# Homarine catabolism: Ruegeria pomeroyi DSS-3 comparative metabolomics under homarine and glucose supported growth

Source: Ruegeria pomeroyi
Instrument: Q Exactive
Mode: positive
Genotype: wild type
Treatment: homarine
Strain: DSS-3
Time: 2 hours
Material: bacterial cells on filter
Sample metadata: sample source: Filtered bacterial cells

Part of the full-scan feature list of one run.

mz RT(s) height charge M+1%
175.1482 654 1.6e4 - -
150.0914 655 1.7e4 - -
261.1211 656 6.6e4 - -
334.0987 658 7.8e4 - -
328.0908 658 3.8e4 - -
353.1306 658 3.5e4 - -
250.1780 658 2.6e4 - -
212.0742 658 2.5e4 - -
368.1120 658 2.2e4 - -
334.0867 658 2.2e4 - -
84.9119 658 1.8e4 - -
277.0966 659 1.7e4 - -
254.0012 659 4.6e4 - -
272.1242 659 2.4e4 - -
143.0486 659 2.0e4 - -
170.0449 659 1.7e4 - -
188.0555 660 6.5e4 - -
210.0375 660 5.4e4 - -
390.0937 660 1.8e4 - -
259.1477 660 1.7e4 - -
125.0381 661 9.9e4 - -
292.0780 661 1.8e4 - -
243.2069 661 1.7e4 - -
232.0193 662 1.5e5 - -
164.1010 662 7.2e4 - -
137.0379 662 4.6e4 - -
115.1233 662 3.3e4 - -
140.0375 662 2.8e4 - -
247.9934 662 2.3e4 - -
217.1073 662 2.3e4 - -
160.0605 663 4.3e4 - -
114.0553 663 3.0e4 - -
123.0808 663 2.9e4 - -
197.0965 664 5.4e4 - -
152.1009 664 4.9e4 - -
190.0500 664 4.6e4 - -
274.2741 664 3.2e4 - -
119.0840 664 2.6e4 - -
94.0657 665 1.1e5 - -
112.1125 665 4.6e4 - -
136.9710 665 2.8e4 - -
238.1228 665 2.7e4 - -
128.1072 665 2.4e4 - -
213.0739 666 2.1e4 - -
261.1125 667 5.9e4 - -
225.2075 668 6.4e4 - -
96.0450 668 5.1e4 - -
105.0452 668 5.0e4 - -
270.1483 668 3.3e4 - -
244.1907 668 2.8e4 - -
207.0144 669 1.0e5 - -
134.1005 669 9.5e4 - -
152.0511 669 6.3e4 - -
313.1435 669 5.6e4 - -
356.0794 669 4.5e4 - -
337.0970 670 1.6e5 - -
173.0806 670 4.0e4 - -
93.0453 670 3.4e4 - -
125.0712 671 1.4e5 - -
505.1475 671 8.1e4 - -
226.0496 671 5.7e4 - -
527.1433 671 5.7e4 - -
210.0850 671 4.5e4 - -
331.0925 672 1.2e5 - -
147.5406 672 9.7e4 - -
193.0586 672 8.0e4 - -
267.0766 672 7.7e4 - -
355.0618 672 6.2e4 - -
162.0088 672 6.1e4 - -
85.0291 672 1.0e5 - -
146.6140 672 9.3e4 - -
170.0556 672 7.9e4 - -
107.0608 672 7.5e4 - -
95.0133 672 6.3e4 - -
226.7737 672 6.2e4 - -
129.6656 672 6.0e4 - -
118.1229 672 5.9e4 - -
130.4363 672 4.9e4 - -
123.8889 672 4.2e4 - -
119.0717 672 3.9e4 - -
431.0331 673 1.6e5 - -
112.0397 673 1.1e5 - -
483.1657 673 6.7e4 - -
380.1463 673 6.5e4 - -
247.0358 673 6.2e4 - -
359.0914 674 1.5e5 - -
461.1844 674 1.4e5 - -
258.1102 674 7.5e4 - -
358.1643 674 6.3e4 - -
376.0411 674 4.8e4 - -
209.0385 675 1.0e5 - -
133.0609 675 7.9e4 - -
141.0471 675 6.6e4 - -
190.0500 675 6.5e4 - -
226.7705 675 5.4e4 - -
85.0421 675 4.8e4 - -
120.0658 676 1.1e5 - -
82.0658 676 6.1e4 - -
251.0990 676 5.8e4 - -
116.0710 676 5.7e4 - -
232.1197 676 4.4e4 - -
93.0408 676 4.3e4 - -
352.0586 677 8.7e4 - -
123.0555 677 7.3e4 - -
364.9930 677 3.6e4 - -
348.0706 678 1.7e5 - -
377.0561 678 1.3e5 - -
173.0922 678 1.2e5 - -
397.0197 678 6.2e4 - -
176.1396 678 5.4e4 - -
294.2064 678 3.2e4 - -
167.1545 678 2.7e4 - -
453.0152 679 1.0e5 - -
150.0267 679 3.5e4 - -
217.1072 679 2.4e4 - -
144.9276 680 3.9e4 - -
122.0716 680 3.6e4 - -
100.0398 680 3.6e4 - -
62.9825 681 6.5e4 - -
122.0066 681 5.7e4 - -
114.0554 681 2.9e4 - -
143.1545 681 2.6e4 - -
128.0820 681 2.3e4 - -
128.9537 682 1.5e5 - -
105.0434 682 6.6e4 - -
278.9032 682 5.3e4 - -
278.9951 682 5.2e4 - -
686.0984 682 4.4e4 - -
103.0871 682 3.5e4 - -
244.0929 682 2.8e4 - -
101.1078 682 2.2e4 - -
156.1020 682 2.0e4 - -
95.0497 682 2.0e4 - -
188.1283 682 1.8e4 - -
300.9772 683 3.8e4 - -
124.0872 683 2.8e4 - -
218.9365 683 2.7e4 - -
400.8878 683 2.6e4 - -
261.1211 684 5.4e4 - -
316.0991 684 2.8e4 - -
492.3244 684 2.2e4 - -
217.0821 685 5.1e4 - -
162.0762 685 4.9e4 - -
165.0709 685 4.1e4 - -
137.9840 685 3.2e4 - -
136.0759 685 2.9e4 - -
140.9591 685 2.5e4 - -
336.3265 685 2.2e4 - -
111.0809 685 1.8e4 - -
193.0949 685 1.8e4 - -
157.0287 685 1.6e4 - -
316.1884 686 4.4e4 - -
175.1231 686 3.3e4 - -
338.0810 686 2.1e4 - -
122.0271 686 2.1e4 - -
164.0070 686 2.1e4 - -
214.0065 686 7.6e4 - -
221.1132 686 3.7e4 - -
232.0045 686 3.5e4 - -
95.0444 686 3.4e4 - -
143.0486 686 2.6e4 - -
128.0709 686 2.1e4 - -
242.2228 686 2.0e4 - -
360.1502 686 1.6e4 - -
212.0531 687 9.9e4 - -
233.0385 687 9.2e4 - -
87.0923 687 3.4e4 - -
392.2876 687 2.0e4 - -
239.0641 687 2.0e4 - -
190.0711 688 1.3e5 - -
249.0158 688 3.5e4 - -
117.1139 688 2.3e4 - -
215.0879 688 2.1e4 - -
123.0808 689 2.7e4 - -
113.0462 690 2.6e4 - -
159.0766 690 2.3e4 - -
250.0511 691 1.4e5 - -
365.1056 691 8.5e4 - -
369.0052 691 5.2e4 - -
162.0955 691 3.2e4 - -
96.0562 691 2.4e4 - -
207.9984 692 1.0e5 - -
383.0413 692 7.4e4 - -
193.0279 692 5.4e4 - -
85.0767 692 5.4e4 - -
145.0972 692 4.4e4 - -
100.1126 693 9.8e4 - -
148.5294 693 5.8e4 - -
361.0473 693 5.5e4 - -
355.0420 693 5.0e4 - -
60.0675 693 5.0e4 - -
112.0509 693 4.5e4 - -
346.0467 693 3.9e4 - -
140.0820 693 3.9e4 - -
138.0662 693 3.0e4 - -
146.0926 693 2.5e4 - -
233.1131 694 1.1e5 - -
116.1074 694 4.3e4 - -
96.0449 694 3.7e4 - -
318.0987 694 3.1e4 - -
